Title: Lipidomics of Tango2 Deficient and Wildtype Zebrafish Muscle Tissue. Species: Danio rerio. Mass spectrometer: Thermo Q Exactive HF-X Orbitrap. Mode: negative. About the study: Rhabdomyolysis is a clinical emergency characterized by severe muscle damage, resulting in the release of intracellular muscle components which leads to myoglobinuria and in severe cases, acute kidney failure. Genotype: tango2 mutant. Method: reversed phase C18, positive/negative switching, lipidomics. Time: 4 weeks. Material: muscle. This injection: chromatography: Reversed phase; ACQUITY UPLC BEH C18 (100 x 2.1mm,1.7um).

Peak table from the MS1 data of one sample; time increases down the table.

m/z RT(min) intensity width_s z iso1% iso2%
1488.143 11.37 2.7e6 9 1 102 64
1567.196 11.37 2.3e6 11 - - -
1556.167 11.37 2.3e6 10 1 92 -
767.613 11.37 2.3e6 7 - - -
870.627 11.37 2.2e6 22 - - -
1531.155 11.37 8.9e5 12 - - -
793.627 11.37 7.5e5 9 - - -
255.233 11.37 7.1e5 9 - - -
628.044 11.37 6.8e5 15 - - -
1646.236 11.39 5.6e6 9 1 96 58
1606.187 11.39 4.2e6 6 1 99 64
1576.162 11.39 3.1e6 10 1 98 84
766.575 11.39 2.9e6 14 - - -
1580.171 11.39 2.7e6 9 1 100 -
827.631 11.39 2.7e6 5 - - -
942.690 11.39 1.4e6 6 - - -
309.280 11.39 1.1e6 5 - - -
1625.158 11.39 6.7e5 10 - - -
1568.188 11.41 4.2e6 6 1 93 105
1593.230 11.41 3.0e6 6 - - -
1610.194 11.41 2.6e6 10 1 93 79
1544.168 11.41 1.9e6 7 1 99 75
1617.259 11.43 5.0e6 7 1 94 49
1514.155 11.43 3.5e6 9 1 82 55
900.596 11.43 3.3e6 10 1 60 -
283.265 11.43 2.5e6 9 - - -
1552.169 11.43 1.8e6 10 1 91 74
1560.194 11.43 1.7e6 10 1 84 -
1019.545 11.43 1.7e6 7 1 61 -
940.659 11.43 1.4e6 5 - - -
508.341 11.43 1.2e6 7 - - -
1654.238 11.43 1.2e6 10 - - -
1688.206 11.43 1.1e6 7 1 105 -
783.615 11.43 7.9e5 12 - - -
875.618 11.43 6.9e5 9 - - -
1665.961 11.43 6.7e5 14 - - -
367.018 11.43 5.8e5 90 - - -
236.996 11.43 5.8e5 39 - - -
669.052 11.43 5.2e5 19 - - -
849.600 11.45 4.7e6 10 1 51 -
